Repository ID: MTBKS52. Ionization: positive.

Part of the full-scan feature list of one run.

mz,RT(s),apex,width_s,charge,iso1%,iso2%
653.164,279,1.7e1,3,-,-,-
235.186,280,1.2e1,6,-,-,-
582.154,280,1.0e1,3,-,-,-
615.053,281,3.5e1,3,-,-,-
576.155,281,1.7e1,4,-,-,-
578.173,281,2.9e1,6,-,-,-
289.994,281,2.8e1,3,-,-,-
201.019,282,1.4e1,5,-,-,-
316.052,283,3.9e1,5,-,-,-
135.052,283,1.1e1,3,-,-,-
754.265,283,5.3e1,3,-,-,-
533.202,284,3.2e1,4,-,-,-
186.955,284,1.3e1,5,-,-,-
907.254,285,2.4e1,3,-,-,-
102.097,285,2.3e1,6,-,-,-
736.407,285,1.9e1,3,-,-,-
963.291,285,1.8e1,5,-,-,-
235.185,285,9.1e0,5,-,-,-
570.244,285,1.1e1,4,-,-,-
130.973,286,2.5e1,9,-,-,-
359.146,286,9.1e0,5,-,-,-
788.226,287,1.5e1,5,-,-,-
110.022,287,1.0e1,15,-,-,-
158.968,288,5.3e1,24,-,-,-
467.054,288,2.0e1,3,-,-,-
609.182,288,9.1e0,3,-,-,-
758.027,289,2.2e1,4,-,-,-
1135.196,290,2.4e1,3,-,-,-
851.258,290,2.2e1,3,-,-,-
165.056,290,3.3e1,4,-,-,-
1654.364,290,3.0e1,3,-,-,-
1656.399,290,1.6e1,2,-,-,-
209.157,291,2.1e1,4,-,-,-
211.138,291,2.9e1,3,-,-,-
744.455,291,2.1e1,4,-,-,-
1573.436,292,4.5e1,3,-,-,-
800.232,292,4.1e1,4,-,-,-
1511.437,292,2.8e1,4,-,-,-
1233.323,292,2.0e1,3,-,-,-
1595.368,292,4.4e1,4,-,-,-
806.220,292,2.5e1,2,-,-,-
772.654,293,5.1e1,4,-,-,-
793.199,293,5.0e1,5,1,77,-
770.208,293,5.3e1,4,-,-,-
414.572,293,1.0e1,3,-,-,-
624.290,294,3.6e1,3,-,-,-
785.212,294,2.2e1,5,-,-,-
261.083,294,2.1e1,3,-,-,-
341.147,294,1.9e1,3,-,-,-
709.118,294,1.8e1,4,-,-,-
579.067,295,1.3e1,4,-,-,-
852.270,295,3.5e1,2,-,-,-
706.315,295,2.6e1,4,-,-,-
469.056,295,2.4e1,5,-,-,-
607.185,296,2.8e1,5,-,-,-
717.214,296,2.5e1,3,-,-,-
130.969,296,2.1e1,4,-,-,-
102.099,296,1.8e1,6,-,-,-
429.131,296,1.4e1,4,-,-,-
624.282,297,4.2e1,6,-,-,-
578.162,297,5.6e1,6,-,-,-
568.182,297,3.3e1,4,-,-,-
273.169,297,1.7e1,3,-,-,-
495.138,298,6.1e1,4,-,-,-
331.160,298,4.7e1,3,-,-,-
158.007,299,9.9e0,3,-,-,-
700.191,299,4.4e1,2,-,-,-
991.243,299,1.8e1,3,-,-,-
112.022,300,1.3e1,10,-,-,-
128.955,300,2.9e1,5,-,-,-
102.095,300,1.7e1,5,-,-,-
493.147,302,3.9e1,6,-,-,-
701.184,302,3.5e1,6,-,-,-
565.163,302,2.9e1,5,-,-,-
193.088,302,1.7e1,4,-,-,-
643.224,302,1.3e1,3,-,-,-
331.093,303,4.4e1,5,-,-,-
113.967,303,4.2e1,12,-,-,-
589.192,303,6.1e1,2,-,-,-
706.301,303,1.5e1,4,-,-,-
171.994,304,1.0e1,4,-,-,-
739.371,304,9.1e0,4,-,-,-
111.983,304,1.3e1,4,-,-,-
100.513,304,1.2e1,5,-,-,-
131.090,304,1.2e1,3,-,-,-
689.220,305,3.2e1,3,-,-,-
130.970,305,2.9e1,17,-,-,-
128.958,305,2.7e1,15,-,-,-
559.165,305,3.8e1,2,-,-,-
102.092,305,1.8e1,4,-,-,-
479.127,305,1.6e1,5,-,-,-
163.066,306,2.4e1,4,-,-,-
145.051,306,2.4e1,3,-,-,-
201.008,306,1.2e1,5,-,-,-
467.046,306,9.1e0,4,-,-,-
351.080,307,4.5e1,6,-,-,-
158.968,307,4.7e1,10,-,-,-
155.008,307,2.1e1,11,-,-,-
493.135,307,1.7e1,3,-,-,-
552.162,307,1.0e1,3,-,-,-
594.276,308,6.1e1,6,-,-,-
358.280,308,2.6e1,3,-,-,-
158.965,309,4.9e1,19,-,-,-
655.194,309,4.9e1,5,-,-,-
111.988,310,1.0e1,6,-,-,-
817.264,310,9.1e0,5,-,-,-
671.218,311,1.4e1,6,-,-,-
477.295,312,4.8e1,2,-,-,-
102.092,312,1.6e1,7,-,-,-
717.207,312,1.3e1,3,-,-,-
433.269,312,2.1e1,3,-,-,-
451.146,312,1.4e1,5,-,-,-
595.276,312,1.2e1,4,-,-,-
110.024,312,1.1e1,10,-,-,-
191.152,313,4.7e1,4,-,-,-
550.251,313,3.8e1,4,-,-,-
416.271,313,3.5e1,3,-,-,-
112.019,313,1.5e1,11,-,-,-
201.015,313,1.2e1,4,-,-,-
123.049,314,3.1e1,3,-,-,-
893.193,315,1.6e1,3,-,-,-
891.188,315,5.5e1,3,-,-,-
158.970,315,5.0e1,6,-,-,-
877.159,315,2.0e1,4,-,-,-
538.251,316,1.5e1,4,-,-,-
111.985,316,1.2e1,4,-,-,-
469.054,317,4.6e1,3,-,-,-
1531.306,317,5.8e1,4,-,-,-
1478.408,317,3.6e1,2,-,-,-
130.963,317,1.3e1,4,-,-,-
509.140,318,2.9e1,4,-,-,-
1018.251,318,2.2e1,4,-,-,-
155.004,318,2.1e1,6,-,-,-
115.969,318,9.1e0,4,-,-,-
588.085,318,4.8e1,4,-,-,-
522.250,318,3.9e1,6,-,-,-
1041.200,318,2.8e1,4,-,-,-
758.199,319,2.2e1,5,-,-,-
541.132,319,1.3e1,3,-,-,-
211.107,320,1.7e1,4,-,-,-
115.974,320,1.2e1,4,-,-,-
859.188,320,5.4e1,3,-,-,-
507.123,320,5.2e1,3,-,-,-
799.183,320,2.6e1,3,-,-,-
948.778,320,1.5e1,4,-,-,-
133.104,321,5.6e1,4,-,-,-
801.212,321,2.6e1,4,-,-,-
149.134,322,1.7e1,3,-,-,-
151.045,322,9.2e0,5,-,-,-
201.014,322,1.8e1,11,-,-,-
655.203,322,1.6e1,4,-,-,-
838.215,322,1.4e1,4,-,-,-
128.955,323,2.6e1,7,-,-,-
787.251,323,9.1e0,3,-,-,-
565.161,324,1.3e1,5,-,-,-
102.094,324,2.3e1,12,-,-,-
667.194,324,1.4e1,3,-,-,-
625.212,325,1.1e1,4,-,-,-
149.027,327,1.9e1,4,-,-,-
130.972,328,3.6e1,9,-,-,-
660.188,328,3.2e1,4,-,-,-
392.262,329,4.4e1,2,-,-,-
102.097,329,2.4e1,14,-,-,-
865.296,329,1.4e1,4,-,-,-
401.163,330,1.4e1,6,-,-,-
209.086,330,1.2e1,3,-,-,-
830.221,330,2.7e1,2,-,-,-
829.205,330,2.6e1,3,-,-,-
747.221,330,2.3e1,5,-,-,-
863.215,330,1.1e1,5,-,-,-
773.244,331,2.8e1,4,-,-,-
491.127,331,5.1e1,4,-,-,-
760.227,331,2.6e1,4,-,-,-
714.207,332,3.8e1,4,-,-,-
711.190,332,2.2e1,5,-,-,-
514.151,332,4.1e1,4,-,-,-
785.207,332,1.3e1,3,-,-,-
784.161,332,1.0e1,5,-,-,-
177.064,333,1.5e1,3,-,-,-
127.048,333,1.2e1,6,-,-,-
761.240,333,3.6e1,5,-,-,-
127.043,333,9.1e0,5,-,-,-
835.274,334,5.4e1,3,-,-,-
592.211,334,5.4e1,3,-,-,-
715.194,334,4.3e1,5,-,-,-
373.145,334,1.8e1,3,-,-,-
128.957,335,3.4e1,14,-,-,-
111.985,335,1.6e1,3,-,-,-
613.137,335,1.4e1,3,-,-,-
169.984,335,9.5e0,5,-,-,-
581.216,336,1.2e1,4,-,-,-
401.169,337,4.1e1,4,-,-,-
130.971,337,3.4e1,19,-,-,-
491.124,337,1.4e1,5,-,-,-
822.323,337,1.5e1,6,-,-,-
469.224,337,1.3e1,3,-,-,-
949.263,337,1.0e1,3,-,-,-
145.934,338,1.1e1,4,-,-,-
563.290,338,4.5e1,6,-,-,-
249.115,338,3.2e1,5,-,-,-
519.258,339,2.1e1,3,-,-,-
419.167,339,2.6e1,4,-,-,-
771.249,340,4.1e1,2,-,-,-
766.308,340,3.3e1,5,-,-,-
209.083,340,1.8e1,5,-,-,-
568.174,341,4.5e1,5,-,-,-
757.235,341,1.6e1,3,-,-,-
565.149,341,1.3e1,3,-,-,-
746.182,341,1.1e1,5,-,-,-
741.214,342,4.1e1,5,-,-,-
671.197,342,3.3e1,4,-,-,-
100.509,343,1.1e1,10,-,-,-
186.966,344,2.6e1,4,-,-,-
177.058,344,9.8e0,3,-,-,-
330.081,345,3.8e1,5,-,-,-
213.155,346,4.5e1,4,-,-,-
102.096,346,2.3e1,6,-,-,-
110.019,346,1.6e1,6,-,-,-
112.019,346,1.5e1,4,-,-,-
332.087,347,1.9e1,4,-,-,-
451.257,347,1.7e1,3,-,-,-
128.958,349,3.5e1,6,-,-,-
185.987,349,1.5e1,10,-,-,-
110.022,349,1.3e1,8,-,-,-
754.255,349,3.7e1,3,-,-,-
407.174,349,3.2e1,4,-,-,-
360.156,349,1.5e1,4,-,-,-
388.153,349,1.5e1,4,-,-,-
219.106,350,5.2e1,3,-,-,-
177.059,350,1.6e1,4,-,-,-
1429.104,350,3.9e1,6,-,-,-
1050.236,350,2.3e1,4,-,-,-
113.968,351,5.2e1,33,-,-,-
371.153,351,1.6e1,4,-,-,-
210.029,351,3.4e1,3,-,-,-
115.970,351,1.2e1,6,-,-,-
984.652,352,1.6e1,4,-,-,-
827.279,353,2.3e1,4,-,-,-
775.226,354,5.2e1,3,-,-,-
515.254,354,3.7e1,4,-,-,-
233.993,354,2.8e1,5,-,-,-
493.120,354,1.6e1,4,-,-,-
121.030,354,3.3e1,4,-,-,-
527.163,355,3.5e1,4,-,-,-
832.251,355,1.9e1,6,-,-,-
311.134,355,3.9e1,4,-,-,-
1705.618,356,3.1e1,4,-,-,-
130.972,356,3.0e1,6,-,-,-
113.969,356,5.2e1,9,-,-,-
331.086,356,2.0e1,4,-,-,-
659.199,356,1.7e1,4,-,-,-
128.955,357,3.1e1,10,-,-,-
771.216,358,1.2e1,4,-,-,-
801.236,358,2.3e1,6,-,-,-
100.512,358,1.3e1,4,-,-,-
130.971,359,3.5e1,19,-,-,-
799.271,359,1.9e1,6,-,-,-
111.989,359,1.1e1,4,-,-,-
201.019,361,1.9e1,5,-,-,-
233.090,361,1.6e1,2,-,-,-
673.238,361,2.4e1,3,-,-,-
631.177,362,4.6e1,5,-,-,-
353.100,362,3.7e1,4,-,-,-
469.120,363,5.1e1,5,-,-,-
776.216,363,3.6e1,5,-,-,-
102.094,363,2.2e1,36,-,-,-
776.242,364,3.6e1,4,-,-,-
186.964,364,2.5e1,5,-,-,-
111.986,364,1.8e1,5,-,-,-
115.965,364,9.1e0,5,-,-,-
128.957,364,3.6e1,13,-,-,-
761.224,364,3.5e1,6,-,-,-
749.219,364,1.1e1,5,-,-,-
209.091,364,1.1e1,7,-,-,-
527.152,365,3.3e1,5,-,-,-
828.286,365,2.6e1,4,-,-,-
113.966,366,4.4e1,5,-,-,-
207.068,366,1.8e1,9,-,-,-
393.087,367,2.9e1,6,-,-,-
1048.214,367,2.2e1,5,-,-,-
807.338,367,1.2e1,6,-,-,-
158.006,367,1.0e1,8,-,-,-
829.279,368,3.0e1,4,-,-,-
186.961,368,2.6e1,5,-,-,-
716.195,368,1.0e1,4,-,-,-
139.990,368,9.6e0,6,-,-,-
509.144,369,1.6e1,2,-,-,-
111.990,369,1.4e1,6,-,-,-
155.006,371,2.9e1,6,-,-,-
799.267,371,1.4e1,5,-,-,-
335.087,372,1.3e1,3,-,-,-
100.511,372,1.2e1,12,-,-,-
477.150,372,1.7e1,4,-,-,-
779.247,372,1.6e1,4,-,-,-
110.022,372,1.6e1,19,-,-,-
342.316,373,2.6e1,5,-,-,-
169.983,373,1.5e1,9,-,-,-
762.276,373,1.1e1,5,-,-,-
115.080,374,3.2e1,3,-,-,-
155.003,374,2.3e1,5,-,-,-
690.211,375,5.8e1,5,-,-,-
115.972,375,1.6e1,9,-,-,-
1429.410,375,1.1e1,4,-,-,-
685.197,375,9.1e0,3,-,-,-
527.162,376,1.7e1,6,-,-,-
111.985,376,1.3e1,3,-,-,-
509.149,376,3.8e1,3,-,-,-
113.969,377,5.4e1,15,-,-,-
158.008,377,9.1e0,3,-,-,-
186.959,377,2.3e1,8,-,-,-
179.146,378,5.5e1,3,-,-,-
399.205,378,2.9e1,4,-,-,-
283.249,378,2.1e1,4,-,-,-
714.293,379,3.4e1,5,1,59,-
161.135,379,2.7e1,6,-,-,-
431.150,379,2.5e1,5,-,-,-
185.989,379,1.4e1,10,-,-,-
437.291,379,1.1e1,2,-,-,-
257.235,379,2.7e1,4,-,-,-
612.182,379,1.7e1,5,-,-,-
457.124,380,2.9e1,3,-,-,-
895.267,380,2.0e1,6,-,-,-
478.155,381,2.7e1,4,-,-,-
475.127,381,1.5e1,3,-,-,-
847.225,382,1.5e1,5,-,-,-
775.214,382,2.3e1,4,-,-,-
201.016,382,1.9e1,5,-,-,-
110.018,382,1.0e1,4,-,-,-
817.201,383,5.2e1,4,-,-,-
832.165,383,3.7e1,4,-,-,-
1461.611,383,1.4e1,5,-,-,-
678.264,383,1.2e1,4,-,-,-
255.216,383,5.8e1,4,-,-,-
810.289,383,5.5e1,5,-,-,-
806.197,383,4.7e1,4,-,-,-
281.233,383,4.6e1,5,-,-,-
1539.451,383,4.5e1,3,-,-,-
1580.469,383,3.7e1,3,-,-,-
825.282,383,2.7e1,4,-,-,-
418.084,383,2.4e1,5,-,-,-
1383.513,383,1.3e1,3,-,-,-
1226.460,383,1.0e1,3,-,-,-
177.058,384,4.6e1,5,-,-,-
600.339,384,4.4e1,4,-,-,-
659.133,384,2.2e1,6,-,-,-
760.228,384,2.9e1,3,-,-,-
479.152,384,2.3e1,4,-,-,-
417.075,384,2.1e1,7,-,-,-
765.213,384,2.1e1,3,-,-,-
745.196,384,1.5e1,3,-,-,-
575.174,384,1.4e1,4,-,-,-
169.977,384,1.1e1,5,-,-,-
812.286,384,1.1e1,4,-,-,-
1197.328,384,9.1e0,4,-,-,-
803.231,385,3.3e1,5,-,-,-
182.987,385,1.6e1,4,-,-,-
729.215,387,5.6e1,4,-,-,-
128.956,387,3.8e1,10,-,-,-
699.207,387,9.1e0,3,-,-,-
166.088,388,2.9e1,4,-,-,-
405.121,388,2.8e1,5,-,-,-
155.005,389,2.6e1,7,-,-,-
201.017,390,1.7e1,3,-,-,-
241.890,390,9.8e0,3,-,-,-
169.979,391,1.5e1,6,-,-,-
894.163,391,1.1e1,4,-,-,-
111.983,391,2.0e1,2,-,-,-
100.512,392,1.1e1,12,-,-,-
597.288,392,1.5e1,3,-,-,-
113.967,393,5.4e1,10,-,-,-
102.096,393,2.2e1,10,-,-,-
128.959,394,3.6e1,15,-,-,-
186.962,394,2.4e1,7,-,-,-
115.968,395,1.4e1,4,-,-,-
800.304,395,3.9e1,5,-,-,-
271.215,395,3.2e1,5,-,-,-
159.969,395,1.2e1,5,-,-,-
185.996,395,1.2e1,4,-,-,-
301.264,396,3.1e1,5,-,-,-
568.338,396,2.5e1,3,-,-,-
550.324,396,3.7e1,3,-,-,-
297.225,396,1.5e1,2,-,-,-
730.376,397,1.9e1,4,-,-,-
169.983,397,1.4e1,8,-,-,-
301.259,399,3.7e1,3,-,-,-
1017.462,399,1.0e1,4,-,-,-
201.015,400,2.2e1,7,-,-,-
761.273,400,1.1e1,3,-,-,-
269.179,400,9.1e0,5,-,-,-
317.261,401,1.4e1,4,-,-,-
866.274,403,9.1e0,5,-,-,-
558.175,403,1.8e1,3,-,-,-
115.970,403,1.7e1,5,-,-,-
838.264,404,1.7e1,7,-,-,-
821.246,404,1.9e1,5,-,-,-
843.240,405,1.2e1,3,-,-,-
139.982,406,2.0e1,3,-,-,-
185.986,406,1.2e1,3,-,-,-
158.010,406,1.2e1,5,-,-,-
111.987,407,1.5e1,6,-,-,-
